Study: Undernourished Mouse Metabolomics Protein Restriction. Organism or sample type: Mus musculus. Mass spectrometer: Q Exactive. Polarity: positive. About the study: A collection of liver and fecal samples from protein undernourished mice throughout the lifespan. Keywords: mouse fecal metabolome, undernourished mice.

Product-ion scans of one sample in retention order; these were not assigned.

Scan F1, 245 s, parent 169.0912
{"mzs": [109.0678, 111.0471, 123.0838, 81.0721, 127.0789, 169.0905, 69.0354, 99.0832, 79.0563, 85.0667, 151.0793, 95.0881, 83.0515, 109.1041, 67.0561, 107.0884, 154.1661, 97.0673, 141.1427, 57.0352, 55.0560, 75.0819, 66.9727],
 "intensities": [100, 70, 51, 45, 41, 34, 21, 12, 10, 10, 8, 6, 4, 4, 4, 3, 2, 2, 2, 2, 2, 2, 2]}

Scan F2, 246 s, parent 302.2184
{"mzs": [86.0991, 143.1224, 171.1181, 75.0578, 132.1059, 69.0722, 133.0357, 161.0603, 67.0568],
 "intensities": [100, 90, 37, 17, 17, 4, 4, 3, 3]}

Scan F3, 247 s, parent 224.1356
{"mzs": [224.1352, 93.0728, 165.0599, 79.0567, 121.0687, 91.0570, 58.0672, 119.0529, 60.0828, 113.9672, 200.9786, 95.0519, 103.0575, 53.0406, 159.9742, 77.0409, 177.9625, 155.9798, 105.0476, 72.9394, 221.8365, 120.0611, 96.9410, 90.8674],
 "intensities": [100, 68, 34, 23, 22, 20, 13, 9, 7, 4, 4, 3, 3, 2, 2, 2, 2, 2, 2, 2, 1, 1, 1, 1]}

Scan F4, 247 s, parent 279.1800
{"mzs": [120.0846, 86.0991, 149.0280, 204.0502, 124.0909, 108.0478, 219.0639, 279.1780, 92.0524, 156.0162, 201.0527, 103.0576, 166.0913, 132.1061, 233.1723, 65.0408, 122.0750, 93.0727, 91.0571, 173.0569, 68.0517, 115.0788, 95.0634, 213.1206, 116.0825, 97.0678],
 "intensities": [100, 46, 19, 15, 14, 11, 9, 9, 9, 8, 7, 5, 3, 2, 2, 2, 2, 2, 1, 1, 1, 1, 1, 1, 1, 1]}

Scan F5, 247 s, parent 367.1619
{"mzs": [84.0834, 367.1608, 238.0783, 321.1546, 349.1499, 221.0512, 56.0515, 239.0619, 286.1157, 303.1429, 220.0678],
 "intensities": [100, 20, 13, 11, 6, 6, 4, 3, 1, 1, 1]}

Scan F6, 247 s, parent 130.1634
{"mzs": [130.1632, 88.1149, 87.0067, 74.0260, 74.0987, 57.0719, 78.0012, 89.9427, 84.0833, 113.9671, 107.9539, 71.9317, 84.0470, 67.0564, 86.0992, 125.9652, 124.9196, 93.0008],
 "intensities": [100, 42, 17, 11, 10, 6, 6, 5, 5, 4, 4, 3, 3, 2, 2, 2, 2, 1]}

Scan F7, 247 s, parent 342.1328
{"mzs": [307.0946, 225.1190, 109.0318, 209.1234, 189.0972, 207.1080, 227.1344, 191.1129, 161.1009, 70.0673, 307.1301, 107.0526, 67.0564, 173.1015, 133.1053, 93.0728, 81.0724, 111.0838, 163.1169, 306.1116, 111.0475, 91.0570, 242.1463, 95.0886, 69.0722, 289.0829, 79.0566, 181.1281, 105.0731, 145.1060, 135.1213, 86.0993, 224.1356, 97.0681, 83.0519, 119.0893],
 "intensities": [100, 97, 40, 31, 24, 22, 22, 21, 20, 17, 15, 12, 12, 12, 10, 10, 10, 10, 9, 9, 9, 8, 8, 8, 7, 7, 7, 7, 7, 7, 6, 6, 6, 6, 5, 5]}

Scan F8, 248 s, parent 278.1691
{"mzs": [115.0790, 97.0679, 125.0637, 69.0722, 57.0356, 143.0751, 101.0630, 123.0848, 55.0561, 91.0570, 233.1404, 105.0734, 243.1313, 109.0682, 117.0734, 169.0910, 165.0959, 79.0566, 111.0476, 81.0723, 59.0512, 191.0910, 205.1066, 218.1171, 278.1715, 135.0477, 85.0311, 112.9984, 155.0909, 99.0835, 204.0496, 84.0834, 225.1188, 62.0059],
 "intensities": [100, 91, 25, 18, 16, 13, 13, 11, 11, 10, 10, 10, 10, 10, 9, 9, 9, 8, 8, 6, 5, 4, 3, 3, 3, 3, 3, 3, 2, 2, 2, 2, 2, 2]}

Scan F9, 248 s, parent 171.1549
{"mzs": [171.1546, 72.0467, 89.0737, 83.0880, 148.9817, 55.0562, 89.9428, 111.0840, 130.9703, 125.1002, 107.9539, 93.0730, 69.0722, 107.0892, 71.9317, 111.0480, 153.0957, 125.0636, 81.0717, 79.0569, 130.1492, 85.0631],
 "intensities": [100, 89, 80, 35, 34, 27, 22, 19, 19, 14, 11, 10, 8, 7, 6, 6, 5, 4, 4, 4, 3, 3]}

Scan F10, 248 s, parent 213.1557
{"mzs": [109.0683, 107.0890, 213.1540, 97.0679, 81.0724, 93.0729, 195.1440, 67.0565, 55.0562, 83.0881, 83.0517, 153.0957, 88.0785, 79.0568, 149.1373, 71.0514, 167.1480, 97.1042, 125.1000, 95.0884, 135.1207, 91.0573, 69.0722, 135.0848, 117.0732, 55.0198, 177.0964, 131.0898, 121.1047, 111.0839, 149.1009, 133.1054, 85.0675, 167.1121, 137.0639, 195.1081],
 "intensities": [100, 54, 45, 45, 43, 40, 38, 32, 29, 28, 26, 25, 25, 22, 21, 21, 19, 19, 17, 17, 15, 14, 14, 14, 13, 12, 12, 11, 10, 10, 8, 8, 8, 7, 7, 7]}

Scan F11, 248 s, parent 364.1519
{"mzs": [72.0830, 199.1501, 171.1545, 122.0307, 97.0676, 364.1516, 152.0756, 115.0791, 93.0725, 229.0966, 95.0885, 55.0562, 120.0838, 67.0563, 123.0475, 219.0871, 281.3466, 152.0624, 311.0995, 258.1068, 171.8878, 109.0680, 169.0910, 205.9530, 70.0671],
 "intensities": [100, 28, 21, 15, 14, 13, 12, 12, 12, 11, 11, 10, 10, 9, 9, 9, 9, 8, 8, 8, 7, 7, 7, 6, 6]}

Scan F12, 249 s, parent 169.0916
{"mzs": [109.0683, 81.0724, 123.0844, 111.0476, 127.0796, 169.0913, 79.0568, 69.0356, 151.0801, 99.0835, 95.0884, 85.0674, 53.0407, 141.0954, 67.0566, 141.1434, 83.0515],
 "intensities": [100, 51, 33, 26, 13, 11, 10, 8, 4, 3, 3, 3, 2, 2, 2, 2, 2]}

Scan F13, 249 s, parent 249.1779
{"mzs": [195.1441, 213.1551, 81.0724, 67.0564, 167.1484, 93.0728, 97.0679, 83.0517, 95.0885, 149.1375, 79.0567, 177.1332, 107.0890, 71.0514, 135.1210, 55.0562, 159.1218, 83.0881, 55.0198, 91.0572, 97.1041, 85.0675, 69.0721, 117.0735, 121.1050, 105.0732, 131.0900, 125.0997, 147.1216, 109.1047, 119.0892, 231.1658, 86.0993, 57.0356, 111.0840, 133.1055],
 "intensities": [100, 93, 81, 56, 46, 45, 42, 39, 37, 33, 30, 30, 27, 26, 24, 24, 20, 15, 14, 13, 12, 12, 12, 10, 10, 9, 9, 8, 7, 7, 6, 5, 5, 5, 5, 5]}

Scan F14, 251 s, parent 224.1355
{"mzs": [224.1350, 93.0728, 165.0598, 121.0686, 79.0567, 91.0571, 58.0672, 119.0530, 60.0828, 113.9674, 95.0518, 159.9737, 200.9785, 105.0478, 141.9630, 177.9624, 77.0408, 53.0406, 155.9798, 94.0773, 57.0814],
 "intensities": [100, 66, 36, 24, 22, 16, 13, 9, 8, 4, 4, 4, 3, 3, 3, 3, 3, 2, 1, 1, 1]}

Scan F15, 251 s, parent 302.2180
{"mzs": [86.0991, 143.1224, 171.1180, 132.1060, 267.1308, 97.0678, 165.0536, 86.0390, 81.0722, 117.1576],
 "intensities": [100, 68, 26, 11, 2, 2, 1, 1, 1, 1]}

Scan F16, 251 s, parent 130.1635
{"mzs": [130.1632, 88.1148, 74.0260, 87.0068, 74.0988, 57.0719, 84.0834, 71.9314, 89.9427, 84.0468, 107.9536, 113.9672, 78.0012, 85.0672, 72.9394, 95.0341],
 "intensities": [100, 57, 14, 11, 10, 8, 5, 4, 4, 4, 4, 3, 3, 2, 2, 2]}

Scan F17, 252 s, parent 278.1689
{"mzs": [115.0791, 97.0679, 57.0356, 125.0637, 69.0721, 101.0627, 91.0572, 55.0562, 109.0684, 123.0842, 243.1304, 143.0745, 169.0913, 117.0734, 233.1401, 59.0512, 79.0567, 73.0671, 105.0734, 111.0475, 165.0959, 85.0313, 95.0885, 191.0920, 81.0724, 213.9303, 215.1342, 84.0833, 197.1230, 107.0524, 201.1192, 218.1158, 99.0472, 108.0556, 109.1042, 95.0518],
 "intensities": [100, 88, 20, 17, 14, 11, 11, 10, 10, 9, 9, 9, 9, 7, 7, 7, 6, 6, 6, 6, 5, 5, 4, 4, 4, 4, 4, 4, 4, 3, 3, 2, 2, 2, 2, 2]}

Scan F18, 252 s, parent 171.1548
{"mzs": [72.0467, 171.1545, 89.0737, 111.0839, 83.0881, 125.1000, 55.0562, 148.9817, 93.0728, 130.9708, 107.0889, 153.0962, 89.9427, 69.0721, 107.9537, 71.9316, 111.0476, 79.0566, 97.0679, 86.0990, 125.9645, 117.8867, 91.0574, 129.0950, 81.0723, 55.0197, 57.0356, 53.0405],
 "intensities": [100, 99, 94, 70, 55, 42, 39, 36, 26, 20, 17, 17, 16, 16, 11, 8, 6, 6, 5, 5, 5, 4, 3, 3, 3, 3, 3, 3]}

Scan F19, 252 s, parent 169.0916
{"mzs": [109.0684, 81.0725, 123.0844, 111.0477, 169.0918, 127.0793, 79.0567, 151.0800, 69.0359, 85.0675, 99.0831, 95.0887, 67.0564, 109.1045, 111.0847],
 "intensities": [100, 52, 45, 28, 14, 14, 12, 8, 7, 4, 3, 3, 3, 3, 2]}

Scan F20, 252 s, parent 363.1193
{"mzs": [165.0599, 137.0276, 55.0198, 147.0485, 182.0630, 164.0521, 255.0734, 297.0844, 345.1077, 139.0433, 136.0561, 135.0484, 315.0957, 193.0558, 107.0526, 123.0482, 181.0548, 111.0474, 119.0526, 109.0320, 145.0694, 81.0723, 163.0440, 231.1190, 183.0710, 257.1201, 95.0886, 118.0454, 81.0360, 79.0568, 91.0568, 84.0835, 65.0403, 55.0562],
 "intensities": [100, 63, 46, 28, 27, 24, 21, 17, 15, 14, 14, 13, 12, 11, 10, 8, 7, 7, 6, 6, 6, 6, 6, 6, 6, 5, 5, 5, 5, 4, 4, 4, 4, 4]}

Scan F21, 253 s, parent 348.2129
{"mzs": [169.0912, 109.0683, 242.1328, 123.0843, 101.0630, 166.0776, 81.0723, 111.0475, 313.1736, 331.1852, 88.0784, 147.0690, 191.0759, 121.1052, 151.0808, 263.0759, 286.6996],
 "intensities": [100, 75, 35, 25, 21, 20, 20, 16, 14, 8, 7, 7, 7, 7, 6, 6, 6]}

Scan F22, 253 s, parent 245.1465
{"mzs": [72.0831, 245.1461, 146.1222, 86.0992, 121.1052, 93.0729, 81.0724, 79.0567, 227.1349, 55.0562, 163.1169, 139.1157, 135.1207, 69.0722, 67.0564, 95.0884, 181.1277, 145.1054, 97.0680, 91.0570, 70.0674, 107.0888, 198.7859, 57.0354, 83.0516, 105.0733, 169.0911, 104.1262, 185.1226],
 "intensities": [100, 59, 43, 39, 38, 25, 19, 18, 17, 17, 15, 13, 12, 12, 11, 10, 9, 9, 7, 7, 6, 6, 6, 5, 5, 5, 5, 5, 5]}

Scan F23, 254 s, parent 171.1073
{"mzs": [72.0467, 89.0737, 111.0839, 83.0880, 125.1002, 55.0562, 93.0729, 107.0889, 69.0721, 153.0956, 148.9820, 111.0475, 89.9428, 71.9317, 171.1066, 149.8361, 125.9649, 97.0676, 101.9081, 66.9282, 67.0566],
 "intensities": [100, 94, 76, 60, 45, 36, 24, 21, 20, 16, 10, 7, 4, 4, 3, 3, 3, 3, 3, 3, 3]}

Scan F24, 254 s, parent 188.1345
{"mzs": [111.0840, 125.1002, 153.0955, 83.0880, 93.0727, 171.1071, 55.0561, 69.0721, 107.0888, 75.9486],
 "intensities": [100, 84, 42, 23, 21, 18, 15, 11, 10, 5]}

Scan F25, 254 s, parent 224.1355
{"mzs": [224.1350, 93.0728, 165.0597, 121.0686, 79.0567, 91.0571, 58.0671, 60.0828, 119.0530, 105.0481, 95.0520, 155.9793, 200.9784, 113.9673, 159.9748, 103.0575, 97.9716, 53.0404, 77.0407, 165.8521, 84.0540, 134.0558, 141.9634],
 "intensities": [100, 68, 36, 27, 21, 20, 16, 10, 8, 4, 4, 4, 3, 3, 3, 3, 2, 2, 2, 2, 1, 1, 1]}

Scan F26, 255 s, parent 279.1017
{"mzs": [279.1014, 149.0281, 219.0637, 201.0527, 204.0502, 124.0907, 108.0474, 115.0791, 123.1207, 97.0677, 156.0157, 206.1239, 92.0523, 173.0570, 81.0723, 98.0712, 91.0571, 105.0735, 121.0321, 57.0356, 69.0720, 55.0562, 189.1176, 213.1190, 116.0823, 154.0912, 67.0563, 125.0634, 57.0718, 126.0669, 140.0743, 95.0882, 97.1043, 122.0758, 136.0804, 125.0993],
 "intensities": [100, 65, 34, 29, 16, 12, 12, 10, 10, 10, 9, 8, 7, 6, 4, 4, 3, 3, 3, 3, 3, 3, 3, 2, 2, 2, 2, 2, 2, 2, 2, 2, 2, 2, 2, 2]}

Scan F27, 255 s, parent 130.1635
{"mzs": [130.1632, 88.1149, 87.0069, 74.0260, 57.0720, 74.0988, 78.0011, 84.0833, 89.9425, 84.0470, 71.9316, 107.9537, 86.0991, 102.0945, 113.9676, 85.0672, 125.9649, 60.9188],
 "intensities": [100, 47, 12, 11, 10, 10, 7, 5, 4, 4, 3, 3, 2, 2, 2, 2, 2, 1]}

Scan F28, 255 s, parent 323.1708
{"mzs": [164.0757, 182.0869, 136.0799, 124.0797, 96.0836, 197.0836, 81.0723, 190.9280, 91.0573, 158.8701, 245.1400, 145.1151, 126.9427, 117.0737],
 "intensities": [100, 89, 53, 37, 7, 4, 4, 4, 4, 4, 4, 4, 3, 3]}

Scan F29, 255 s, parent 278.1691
{"mzs": [97.0679, 115.0791, 189.1180, 125.0639, 55.0563, 125.1001, 97.1044, 69.0721, 91.0571, 101.0629, 57.0355, 105.0733, 79.0566, 143.0750, 83.0881, 123.0840, 117.0736, 233.1393, 109.0684, 215.1345, 165.0960, 169.0919, 243.1303, 95.0885, 81.0724, 107.0887, 225.1550, 67.0565, 84.0834, 121.1056, 99.0471, 225.1190, 93.0727, 179.0909, 218.1146, 119.0890],
 "intensities": [100, 85, 37, 27, 20, 18, 17, 17, 14, 14, 13, 12, 11, 10, 9, 9, 9, 8, 7, 7, 6, 6, 6, 6, 5, 5, 4, 4, 4, 3, 3, 3, 3, 3, 3, 3]}

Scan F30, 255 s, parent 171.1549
{"mzs": [72.0466, 171.1545, 89.0737, 111.0839, 55.0562, 125.1002, 83.0881, 148.9815, 93.0728, 69.0720, 89.9426, 130.9705, 107.0892, 153.0958, 107.9538, 71.9313, 81.0725, 111.0474, 141.9177, 89.9006, 51.9444, 78.0009, 55.0199, 78.0213],
 "intensities": [100, 100, 99, 81, 57, 56, 52, 45, 29, 22, 21, 21, 19, 14, 12, 6, 5, 5, 4, 4, 3, 3, 3, 3]}

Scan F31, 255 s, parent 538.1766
{"mzs": [163.0440, 405.0613, 243.0032, 199.0122, 200.9915, 69.0357, 85.0309, 127.0430, 182.9807, 125.0094, 162.0365, 153.0052, 135.0483, 107.0528, 86.9926, 109.0318, 108.0903, 56.9283],
 "intensities": [100, 52, 45, 34, 15, 14, 12, 9, 9, 7, 6, 5, 5, 3, 3, 3, 2, 2]}

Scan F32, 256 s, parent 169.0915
{"mzs": [109.0683, 81.0724, 123.0844, 111.0476, 79.0567, 169.0916, 127.0794, 69.0357, 95.0885, 151.0800, 141.1433, 109.1047, 141.0595, 67.0563, 93.0729, 98.0995, 141.0951, 71.0517, 71.9510],
 "intensities": [100, 53, 33, 22, 15, 10, 9, 5, 5, 4, 4, 3, 2, 2, 2, 2, 2, 2, 2]}

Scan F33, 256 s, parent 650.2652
{"mzs": [311.1005, 517.1503, 251.0776, 309.0847, 337.0796, 293.0894, 189.0604, 223.0818, 265.0940, 250.0703, 279.0745, 294.0621, 277.0559, 278.0656, 233.0668, 247.0828, 327.0954, 227.1663],
 "intensities": [100, 48, 29, 25, 19, 16, 15, 13, 12, 10, 10, 7, 6, 5, 5, 5, 5, 4]}

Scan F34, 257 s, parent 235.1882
{"mzs": [191.0874, 217.1039, 86.0991, 147.0963, 173.0764, 189.1083, 235.1879, 161.1125, 145.0804, 118.0687, 120.0844, 91.0570, 202.0801, 58.0672, 174.0847, 131.0773, 146.1012, 146.0887, 116.0534, 207.1197, 175.0802],
 "intensities": [100, 96, 79, 46, 23, 19, 17, 17, 16, 13, 5, 3, 3, 2, 2, 2, 2, 2, 2, 1, 1]}

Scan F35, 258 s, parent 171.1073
{"mzs": [72.0467, 111.0839, 89.0738, 125.1001, 83.0882, 55.0562, 93.0728, 69.0721, 107.0890, 153.0959, 148.9816, 130.9709, 79.0568, 89.9426, 111.0474, 107.9540, 81.0723, 135.0838, 113.0633, 67.0566, 71.0514, 85.0675, 57.0356],
 "intensities": [100, 87, 85, 50, 47, 46, 29, 28, 23, 13, 10, 7, 7, 6, 6, 6, 5, 4, 4, 4, 3, 3, 3]}

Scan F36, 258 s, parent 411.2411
{"mzs": [180.1076, 138.0957, 274.1521, 107.0525, 168.1072, 108.0842, 305.1954, 162.0965, 120.0846, 411.2403, 214.1293, 121.0925, 79.0568, 123.0716, 150.0964],
 "intensities": [100, 33, 25, 19, 10, 7, 7, 5, 4, 4, 2, 2, 1, 1, 1]}

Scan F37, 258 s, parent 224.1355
{"mzs": [224.1350, 93.0728, 165.0599, 121.0686, 79.0567, 91.0571, 58.0672, 60.0829, 119.0531, 95.0520, 155.9792, 113.9673, 159.9740, 105.0480, 200.9788, 53.0404, 77.0408, 177.9614, 103.0573, 131.9780, 140.0431, 138.1351],
 "intensities": [100, 72, 38, 25, 23, 17, 13, 9, 8, 6, 4, 4, 3, 3, 3, 2, 2, 2, 2, 2, 1, 1]}

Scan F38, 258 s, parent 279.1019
{"mzs": [279.1016, 149.0280, 219.0639, 201.0527, 204.0503, 124.0911, 97.0681, 108.0477, 115.0787, 156.0163, 173.0571, 92.0523, 98.0711, 55.0563, 235.1165, 81.0728, 91.0571, 57.0718, 121.0316, 95.0072, 109.1049, 109.0682, 189.1157, 116.0826, 123.0832, 111.8969, 69.0720, 273.7657, 67.0564, 125.1001, 59.0513, 71.9117, 57.0356],
 "intensities": [100, 58, 35, 26, 15, 11, 8, 7, 6, 5, 5, 4, 4, 3, 3, 3, 2, 2, 2, 2, 2, 2, 2, 2, 2, 2, 2, 2, 1, 1, 1, 1, 1]}

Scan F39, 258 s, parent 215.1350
{"mzs": [133.1054, 215.1344, 151.1165, 91.0571, 109.1046, 67.0564, 105.0734, 161.1009, 107.0890, 95.0887, 81.0724, 93.0730, 179.1125, 123.0843, 79.0566, 119.0894, 83.0880, 143.0897, 57.0356, 97.0678, 123.1204, 55.0561, 55.0199, 197.1249, 92.1207, 83.9898, 121.0330],
 "intensities": [100, 96, 43, 32, 32, 23, 21, 17, 16, 15, 12, 11, 9, 8, 7, 7, 6, 6, 6, 6, 6, 6, 6, 5, 4, 3, 3]}

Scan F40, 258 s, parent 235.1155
{"mzs": [235.1149, 191.0874, 217.1039, 147.0963, 86.0991, 173.0764, 189.1082, 161.1123, 145.0805, 118.0688, 174.0840, 120.0845, 146.1011, 202.0796, 146.0883, 116.0528, 163.0911, 91.0569, 58.0672, 131.0774, 207.1200],
 "intensities": [100, 64, 61, 33, 23, 15, 12, 12, 10, 7, 3, 2, 2, 2, 1, 1, 1, 1, 1, 1, 1]}
